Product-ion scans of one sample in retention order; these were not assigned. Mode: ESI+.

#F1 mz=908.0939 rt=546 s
MZ = 90.9757 157.1045 158.9646 184.8933 200.9520 211.0923 217.0850 226.9494 337.0970 362.9228 380.8162 420.8985 430.9132 446.9098 482.7779 507.0656 516.9523 690.8588 708.7104 782.8317 805.5187 842.5561 844.0327 866.6437 872.5919 873.6056 874.1042 874.4727 874.5233 874.6155 875.1114 875.6179 888.0994 904.1229 905.6439 908.0844
Relative = 6 10 20 9 9 6 8 36 6 11 8 10 15 6 8 7 6 7 7 9 7 7 9 6 7 92 100 6 7 71 19 16 8 7 7 8

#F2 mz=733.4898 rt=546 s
MZ = 90.9767 117.0901 157.1241 158.1230 158.9656 184.8883 206.1485 226.8847 226.9503 235.1579 243.9373 253.8814 264.1876 294.9366 351.2384 362.9265 374.8252 388.8441 430.9153 498.9030 527.3590 566.8982 598.7630 631.9321 681.4537 681.9612 689.4465 698.9603 699.9861 710.4821 731.0120 731.2007 731.5141 731.8377 733.4910
Relative = 3 5 4 2 7 4 2 2 17 4 2 2 2 2 2 4 2 2 9 2 2 3 2 2 2 4 2 2 3 6 8 2 8 3 100

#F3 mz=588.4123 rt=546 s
MZ = 90.9758 117.0895 148.0039 175.1336 184.8895 186.1237 208.8875 226.9501 247.8336 252.8749 468.8254 471.6728 553.3564 553.8513 562.2062 565.5649
Relative = 85 52 46 80 88 47 36 47 35 100 38 36 37 45 35 44

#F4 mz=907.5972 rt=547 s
MZ = 90.9764 216.9149 217.1068 226.9527 233.0195 270.9055 300.9811 329.8911 359.8679 366.7897 411.8665 430.9056 448.7884 453.2040 498.9015 523.3292 547.8569 566.8838 628.7846 634.8804 807.5430 829.0606 845.0695 873.1042 873.6039 874.0342 874.1104 874.6074 875.1166 875.4429 875.6159 903.1004 903.5837 904.1273 905.6196 907.6016
Relative = 7 8 8 56 7 7 8 11 8 8 7 11 6 7 9 7 7 8 7 9 7 10 7 13 100 18 95 99 19 7 10 14 14 10 13 16

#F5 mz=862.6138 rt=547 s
MZ = 99.0391 113.9814 115.0743 117.0918 158.9632 175.1333 184.8912 186.1252 216.9206 226.9510 233.1788 244.1753 273.6945 301.2330 320.8520 331.2044 336.9711 351.2582 421.7819 422.8947 486.9120 511.3340 513.3694 529.3607 556.8698 624.8287 754.8828 793.5197 806.0588 811.6816 830.0626 841.5748 858.5815 859.0112 859.0753 859.5841
Relative = 9 12 11 45 16 11 22 9 19 56 10 10 8 10 9 10 12 11 12 9 8 9 10 9 16 8 9 9 9 9 11 14 55 9 100 48

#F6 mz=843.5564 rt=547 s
MZ = 87.0442 88.0471 150.1251 158.9611 184.8911 226.8656 226.9507 255.1609 287.1796 313.1938 337.0940 338.0972 341.1799 345.7381 355.2587 362.9252 514.7112 532.2646 532.3162 566.8842 572.8654 712.8715 769.0215 791.5516 814.5478 814.9547 815.0209 815.5426 820.5507 821.0417 821.5565 841.0776 841.1536 841.2718 841.5818 843.5573
Relative = 2 1 2 2 3 2 6 2 2 2 2 1 2 2 2 3 2 2 2 2 2 1 1 2 4 2 4 2 3 6 2 7 3 2 12 100

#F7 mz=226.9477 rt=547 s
MZ = 83.0849 90.9763 98.0607 108.9862 158.9653 184.2049 185.1015
Relative = 3 100 3 4 35 2 4

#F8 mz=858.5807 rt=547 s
MZ = 87.0442 99.0771 115.0725 117.0890 130.9677 157.1210 158.9665 184.8905 214.1382 215.1487 216.9207 226.9474 233.1774 244.1568 273.1893 303.2043 320.8634 321.1901 347.7905 352.8877 362.9278 456.8362 490.2679 557.7829 666.1229 692.6992 718.7311 823.5794 835.5901 836.5773 838.0026 854.5915 855.5897 856.0972 856.6002 858.5814
Relative = 52 19 18 50 20 27 29 36 17 25 19 100 29 20 26 16 29 20 19 19 21 16 23 16 21 19 17 18 39 25 17 17 22 18 36 91

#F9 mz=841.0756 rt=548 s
MZ = 87.0430 158.9702 184.8885 200.1153 203.1264 226.9497 228.9576 252.8825 285.8043 312.8360 344.7832 346.7836 362.9257 403.2782 457.2677 475.2837 515.3054 676.9700 682.7166 690.4270 701.8219 719.5191 756.4745 769.0111 791.5460 792.0431 792.2086 801.0299 819.2269 820.5554 820.7039 821.0538 821.5585 837.0814 837.5891 841.0787
Relative = 38 67 25 15 18 100 19 23 17 19 17 18 44 24 17 16 16 27 17 18 15 17 21 18 15 43 18 20 16 71 18 68 25 18 22 30

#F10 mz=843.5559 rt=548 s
MZ = 87.0450 90.9788 145.0912 158.9616 175.1377 184.8909 216.9252 226.9509 346.7848 355.2493 400.2318 472.8982 472.9220 505.8626 685.9226 724.3826 791.5411 792.0493 797.5460 820.5482 821.0609 821.5693 822.0653 822.5493 839.5886 840.9114 840.9702 841.0754 841.2355 841.5827 841.9176 842.0018 843.5590
Relative = 6 1 1 2 1 1 2 3 1 1 2 1 1 2 1 1 2 1 1 5 7 4 2 1 1 1 1 10 1 9 1 1 100

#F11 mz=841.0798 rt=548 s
MZ = 87.0426 90.9788 105.0447 158.9655 184.8901 200.1179 200.9502 216.9222 226.9512 252.8683 286.1704 337.1024 362.9252 500.2090 572.9178 634.8849 763.0027 770.8447 772.4202 791.5168 792.0331 820.5541 821.0573 821.5011 821.5599 822.0663 822.1042 827.0933 836.5736 837.0492 837.5846 838.5543 839.5549 841.0828
Relative = 31 13 18 31 24 17 16 14 71 13 12 15 18 11 11 16 15 12 13 23 25 79 64 13 45 14 15 11 13 21 17 13 13 100

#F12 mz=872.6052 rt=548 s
MZ = 90.9766 99.0761 117.0897 158.9651 200.9516 226.9489 233.1772 294.9415 302.9621 313.2011 343.2111 352.8039 362.9284 403.0450 430.9158 505.3406 540.2549 566.8862 672.6218 821.0754 843.4539 843.5524 844.0557 844.5547 844.5887 870.1334 870.6340 872.5960
Relative = 11 8 19 10 7 39 9 8 7 8 7 8 15 8 19 13 7 14 7 10 7 38 27 8 7 8 10 100

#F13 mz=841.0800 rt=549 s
MZ = 87.0425 90.9750 99.0782 145.0865 157.0260 158.9615 197.1131 200.9517 203.1296 226.9537 258.1652 265.9627 313.2035 357.1870 362.9244 365.1378 430.9162 452.2454 545.3643 566.8871 634.8947 791.4407 791.5400 793.0143 797.5491 798.0514 798.5347 799.5161 820.4725 820.5562 820.9791 821.0527 821.5505 822.0655 837.0566 841.0749
Relative = 38 17 10 9 7 10 10 9 14 40 9 11 12 8 10 8 13 7 7 14 9 8 13 8 13 9 7 8 8 100 9 67 15 21 7 46

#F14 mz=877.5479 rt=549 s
MZ = 226.9471 843.5596 844.0571 844.5588 845.0611 873.0919 873.4586 873.6038 873.7192 874.1047 874.6090 875.1090 875.6094
Relative = 3 14 11 8 3 3 2 69 2 100 56 22 10

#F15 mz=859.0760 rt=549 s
MZ = 117.0886 158.9702 181.9496 202.8995 216.9191 218.0023 226.9500 245.0943 252.8692 270.7169 273.1946 284.8091 289.2061 294.1844 317.9218 320.8617 331.2375 409.1158 420.7925 420.8833 445.2972 626.7786 627.8621 710.4817 735.5094 791.5491 805.5443 822.7128 829.0636 830.9005 834.5934 835.5563 836.5673 841.7784 857.5707 859.0824
Relative = 10 16 7 7 7 8 46 7 8 8 11 20 9 7 9 11 8 7 7 11 7 7 7 8 8 7 8 9 12 9 10 10 15 8 87 100

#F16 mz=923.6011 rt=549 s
MZ = 90.9768 157.1240 175.9930 184.8857 226.9502 245.9372 250.9106 318.9363 321.9345 342.9191 420.8839 448.8112 453.9576 543.9522 545.9524 545.9839 565.9519 657.9638 677.9781 789.9926 790.0378 791.5371 792.0330 843.4542 843.5580 844.0500 844.5576 845.0627 845.5684 845.6075 918.9614 919.2939 921.1166 921.6166 922.0113 923.5895
Relative = 9 7 6 5 11 4 5 5 5 6 5 5 4 4 4 5 5 7 9 9 6 5 5 4 27 9 17 5 4 5 4 5 5 21 100 30

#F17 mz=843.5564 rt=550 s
MZ = 81.0324 87.0434 88.0491 117.0905 184.8911 203.1282 226.9536 261.1702 299.1496 362.9274 486.9371 689.4515 711.7039 763.4954 765.4896 791.5311 792.0264 792.5363 797.5589 798.0621 814.5299 820.5526 821.0541 821.5595 822.0576 822.5684 840.9779 841.0777 841.2542 841.5828 841.9093 841.9951 843.5555
Relative = 1 5 1 1 1 1 2 1 1 1 1 1 1 1 1 2 1 1 1 1 1 5 5 3 2 1 1 9 1 10 1 1 100

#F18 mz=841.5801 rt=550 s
MZ = 87.0418 158.9591 183.0665 197.1132 200.9491 203.1293 226.9518 241.1004 284.1607 365.1407 498.8949 566.8885 591.3749 647.4034 705.4499 712.7773 756.4993 777.3398 791.3468 791.4682 791.5402 792.0452 798.0579 820.5573 821.0589 821.4919 821.5552 822.0533 837.5696 838.5845 839.5708 839.6334 841.5775
Relative = 36 8 8 7 7 10 19 6 9 6 6 9 13 7 8 10 10 8 7 8 9 9 10 90 100 10 50 33 8 8 8 7 74

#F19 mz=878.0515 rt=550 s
MZ = 226.9487 336.9268 362.9246 817.9537 829.9660 843.5549 844.0563 844.5524 845.0587 845.5599 873.5248 873.6017 874.1041 874.6068 874.7928 874.9915 875.1041 875.6016
Relative = 3 3 2 2 2 24 26 13 6 4 4 30 100 75 2 2 27 14

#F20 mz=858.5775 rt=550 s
MZ = 81.0291 158.9644 175.1318 184.9772 186.1264 226.9499 233.1742 234.1867 252.8760 282.8208 284.8083 302.2069 308.8113 317.9889 321.8705 352.8058 352.9026 378.8155 399.6529 505.3407 520.8535 531.6661 542.8975 547.3365 557.0245 557.7631 632.2169 691.0571 704.4819 814.3619 835.5921 836.5730 854.6033 856.1079 857.0472 858.5837
Relative = 9 14 9 6 11 35 5 7 9 6 6 6 6 5 5 9 8 8 6 5 5 6 5 5 5 7 7 6 6 6 13 6 10 11 5 100

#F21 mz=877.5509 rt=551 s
MZ = 158.9661 200.9518 226.9519 264.9275 362.9303 843.5538 844.0600 844.5694 845.0739 873.5198 873.6058 873.9269 874.1078 874.4628 874.6093 874.9181 875.1105 875.6135 877.5504
Relative = 2 2 4 3 2 26 26 12 5 3 83 3 100 3 60 2 28 7 3

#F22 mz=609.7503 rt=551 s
MZ = 81.0301 132.9654 163.1491 184.8891 200.9041 200.9501 215.1469 216.8896 226.9482 234.1707 270.9557 270.9818 275.8766 291.2261 320.8720 337.1170 339.0119 340.0588 342.1389 356.9702 379.9265 390.9367 448.3006 456.8251 483.1708 525.8360 561.9221 590.0647 590.3920 590.7561 605.8865 606.4302 606.5878 609.7473
Relative = 19 11 18 16 10 35 11 11 17 8 8 15 10 10 11 16 9 10 11 8 8 8 10 9 9 12 9 17 17 8 9 10 9 100

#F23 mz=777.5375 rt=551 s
MZ = 99.0766 158.9615 159.9674 175.1329 184.8902 186.1223 200.9521 206.1432 218.9152 226.9482 233.1747 249.9324 262.9489 274.0155 313.1992 336.9173 338.1124 351.8082 365.1116 369.7928 404.9150 437.7836 455.1118 475.3438 539.2406 561.6464 608.8797 614.7183 620.3995 643.7404 725.1630 736.7363 774.0063 775.3959 775.5626 777.5348
Relative = 6 13 6 5 8 5 8 6 7 9 6 5 6 6 11 6 7 6 5 7 5 6 6 5 5 8 7 6 6 6 6 5 7 5 8 100

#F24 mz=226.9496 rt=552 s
MZ = 89.9793 90.9767 91.0142 91.9799 108.9870 158.9629
Relative = 2 100 3 3 2 46

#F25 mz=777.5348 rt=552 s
MZ = 90.9805 145.0830 158.9624 164.8649 175.1263 176.0429 184.8873 197.9705 200.9511 226.9516 229.1415 230.9629 234.1135 284.9112 293.2065 302.8669 302.9910 313.1832 352.7741 352.8140 361.2516 389.9873 404.9929 435.2778 440.8237 442.7468 555.3775 592.0261 606.7182 639.1155 698.6425 756.5086 763.4805 775.0580 775.5365 777.5380
Relative = 3 4 3 2 3 3 6 2 4 8 3 3 3 2 2 2 3 3 2 2 2 3 3 3 2 3 2 3 3 2 2 3 3 4 4 100

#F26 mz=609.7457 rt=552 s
MZ = 87.0446 107.9646 158.9627 186.1233 219.0568 226.9466 233.1711 285.8130 291.2140 336.9248 337.0996 401.2513 426.9550 540.4402 560.9236 565.3793 589.7568 590.0066 590.0627 590.4052 590.7384 600.6175 606.3854 607.3806 608.0619 609.7540
Relative = 3 4 5 4 4 6 3 3 4 5 4 4 3 4 4 3 4 3 5 4 3 3 4 3 6 100

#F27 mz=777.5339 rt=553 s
MZ = 77.0581 87.0456 101.1003 159.1335 164.8988 184.8883 226.9514 235.1558 266.1821 276.1550 284.8124 306.9660 320.8614 349.2072 352.8898 404.9139 435.5189 533.3407 553.8549 556.7682 574.7734 590.9755 725.4818 749.9152 751.1360 756.5187 765.4970 773.1765 773.8343 774.7003 775.0588 775.5552 777.5354
Relative = 2 4 3 2 1 4 5 2 2 2 1 1 2 2 2 2 2 2 1 1 2 2 2 2 2 3 2 2 2 2 5 3 100

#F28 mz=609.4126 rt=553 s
MZ = 158.9623 184.8881 200.9587 218.9027 226.9571 273.1923 297.2065 336.1160 337.0988 340.0197 388.8524 389.2525 404.8048 404.9290 427.3408 429.2818 580.2623 590.0866 590.1857 590.7388 594.0952 602.0862 607.4482 609.4145
Relative = 6 10 4 4 7 4 4 4 6 4 4 4 3 4 3 4 4 11 3 6 3 5 3 100

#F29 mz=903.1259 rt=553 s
MZ = 80.9471 87.0426 117.0892 158.9607 226.9498 227.9699 230.9840 252.8750 295.1909 352.7986 362.9261 404.7904 413.2873 430.9194 486.9620 498.9011 557.3539 566.8882 587.5627 614.8372 684.5715 735.4009 873.5997 874.1077 885.1077 899.2920 899.6420 899.7813 899.9733 900.1531 900.2766 900.6320 901.1559 901.3557 901.6083 903.1302
Relative = 4 6 3 3 28 3 4 3 3 4 9 3 4 4 3 5 4 3 4 3 4 5 7 5 3 5 4 4 7 10 4 4 3 3 22 100

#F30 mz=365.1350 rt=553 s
MZ = 89.0598 90.9728 129.9893 150.1555 158.9346 158.9628 163.0280 171.0116 184.8875 202.8715 226.9490 227.9566 243.1010 252.8449 252.8709 320.8491 320.8712 345.0031 349.3516 363.1557 363.2630 365.1362
Relative = 1 3 1 1 1 10 1 1 2 1 16 1 2 1 1 1 1 1 1 2 1 100

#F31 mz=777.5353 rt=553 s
MZ = 87.0477 158.9635 174.9229 190.8938 206.1533 216.9198 226.9495 264.1724 297.1633 322.2075 336.1399 336.9402 342.7760 348.7864 354.8727 362.9048 462.8572 472.8959 478.7505 540.8932 608.8766 609.0217 622.8036 677.6151 729.1643 741.9575 752.8533 756.5055 765.3302 767.7102 773.3484 773.6805 775.0624 775.5500 777.5393
Relative = 3 2 2 2 3 2 8 2 2 2 2 3 2 2 2 2 2 3 2 2 2 2 2 2 2 2 2 2 3 2 2 2 5 8 100

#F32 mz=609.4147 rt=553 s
MZ = 87.0440 101.0986 117.0907 135.0034 184.8880 273.1825 305.8757 336.9178 339.0426 339.1658 371.8977 475.0918 476.9696 521.3047 551.2756 582.3723 603.7794 606.4191 607.4066 609.4125
Relative = 3 2 5 3 4 3 2 2 2 2 3 3 2 3 2 3 3 3 6 100

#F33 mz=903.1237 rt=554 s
MZ = 117.0921 140.0681 157.1190 158.9618 162.9100 176.1407 179.0687 191.0294 226.9509 289.1696 352.8067 362.9244 389.2553 414.9711 430.9090 446.7136 498.8996 590.3441 593.8218 785.7333 816.2322 836.5867 872.5907 873.5965 874.0970 879.9492 897.6002 898.6194 899.2555 899.6443 900.0578 900.1446 900.6453 901.1144 901.6058 903.1252
Relative = 3 2 2 7 3 2 2 2 28 2 2 6 3 2 4 2 3 2 2 3 3 2 3 6 4 2 2 2 2 4 3 4 7 2 22 100

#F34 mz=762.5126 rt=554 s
MZ = 81.0345 90.9745 101.0723 157.1229 158.9649 175.1309 216.9301 226.9507 235.1634 256.9153 264.1794 325.2257 374.9700 388.8528 420.8833 430.9115 446.8112 488.8653 529.8166 556.7723 556.8580 660.7815 704.9744 710.4845 710.5181 727.4662 727.9766 739.5291 740.5243 750.3016 754.8410 758.5041 759.5169 760.0330 760.5346 762.5104
Relative = 4 10 8 6 5 5 4 39 3 3 5 4 4 4 3 3 3 7 3 4 4 4 3 4 3 6 4 11 5 3 3 4 4 14 7 100

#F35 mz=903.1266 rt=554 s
MZ = 117.0890 135.1013 158.9640 226.9498 233.1812 233.9090 273.1817 294.9386 362.9232 430.9096 437.1876 498.9016 531.8376 566.8912 587.5359 634.8999 669.4896 672.4371 815.5273 871.3043 873.0703 874.0787 892.7083 896.4586 899.1526 899.5947 899.9477 900.0914 900.1506 900.6439 900.9543 901.1494 901.6193 903.1246
Relative = 3 2 3 10 2 1 1 2 3 3 3 2 2 4 2 1 2 1 2 2 3 2 1 1 2 2 4 1 7 5 1 4 21 100

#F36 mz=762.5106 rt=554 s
MZ = 157.1233 158.9612 184.8855 206.1424 216.9279 226.9501 235.1611 252.8696 264.1830 284.8130 352.8016 405.8438 420.7833 430.9148 488.8750 524.8193 558.8500 591.0485 624.7668 690.0197 698.5712 710.4838 719.2933 727.4600 727.9758 739.5040 740.0106 740.5451 751.3360 758.5236 759.3161 760.0270 760.1173 760.5398 760.8345 762.5114
Relative = 4 3 6 3 3 14 4 4 5 3 5 3 2 5 4 4 2 3 4 4 2 3 2 5 3 5 10 3 2 7 2 14 3 5 2 100

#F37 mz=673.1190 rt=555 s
MZ = 87.0444 117.0881 132.9854 133.0898 135.0055 158.9605 173.0224 176.0710 184.8843 200.9522 226.9576 253.8287 297.9928 320.8592 335.0069 352.9110 404.8790 420.8165 463.9958 477.0532 587.3414 631.3998 632.7054 646.9166 648.4682 669.4318 669.8867 669.9350 670.0466 670.4327 670.9275 670.9628 671.1911 671.3820 671.4513 673.1196
Relative = 11 7 15 8 7 7 11 7 8 26 17 9 11 9 9 7 7 7 8 8 9 12 8 9 14 67 19 100 9 34 19 16 9 8 30 51

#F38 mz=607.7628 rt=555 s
MZ = 99.0811 101.0951 117.0889 175.1323 186.1178 200.9472 273.1527 313.2019 316.0847 337.0985 354.8976 404.9134 505.3260 563.3695 596.5308 604.4133 604.4517 605.3495 605.4023
Relative = 51 35 58 34 62 70 40 34 33 44 37 37 33 33 30 33 40 54 100

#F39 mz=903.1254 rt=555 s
MZ = 117.0900 184.8884 216.9214 226.9511 252.8797 296.9856 298.9616 352.9169 360.2576 362.9300 430.9192 498.8927 566.8804 666.8355 775.5450 791.9412 815.5438 851.5696 870.9843 873.0831 873.1580 899.2734 899.6334 899.9352 899.9962 900.1495 900.2838 900.6505 900.8533 900.9455 901.1371 901.3885 901.6138 903.1271
Relative = 2 1 1 12 1 1 1 1 1 2 4 1 2 1 1 1 1 1 1 1 1 1 2 1 1 5 2 12 2 1 4 1 14 100

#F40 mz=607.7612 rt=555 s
MZ = 117.0923 145.0845 186.1227 200.9454 226.9502 244.1728 305.8687 313.2002 445.2814 472.9095 473.8193 494.1482 588.3928 599.8541 605.4240
Relative = 49 53 70 54 65 40 47 53 37 37 38 42 40 57 100

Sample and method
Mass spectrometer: maXis
Run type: blank
Study: Danone fermentation study
MassIVE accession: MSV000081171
